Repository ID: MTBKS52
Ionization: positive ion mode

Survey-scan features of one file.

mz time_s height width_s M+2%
759.452 873 3.5e1 5 -
600.383 873 2.6e1 3 -
497.276 873 2.0e1 4 -
947.463 873 3.9e1 3 -
142.996 873 1.9e1 3 -
502.190 874 4.5e1 13 -
291.597 874 3.3e1 4 -
417.217 874 3.2e1 9 -
580.536 874 1.7e1 4 -
1026.395 874 1.4e1 7 -
1121.274 874 1.3e1 7 -
540.650 874 2.2e1 3 -
511.707 874 2.0e1 7 -
494.445 874 1.9e1 6 -
758.458 875 5.1e1 5 -
182.967 875 3.0e1 7 -
463.223 875 1.8e1 6 -
470.460 875 1.4e1 5 -
503.191 875 2.4e1 6 -
620.553 875 1.7e1 5 -
550.487 875 1.5e1 4 -
241.875 875 1.3e1 4 -
599.385 876 1.6e1 3 -
966.461 876 7.1e1 11 -
967.477 876 6.7e1 18 -
527.209 876 2.4e1 3 -
468.437 876 2.1e1 5 -
632.575 876 1.4e1 7 -
145.956 877 1.9e1 6 -
949.455 877 1.8e1 16 -
1505.544 877 1.3e1 5 -
271.085 877 7.1e1 13 -
536.159 877 3.0e1 5 -
540.641 877 1.7e1 2 -
520.456 877 1.6e1 3 -
542.161 878 4.4e1 14 -
142.991 878 2.0e1 5 -
100.017 878 1.8e1 12 -
991.463 878 1.4e1 4 -
580.552 878 1.7e1 2 -
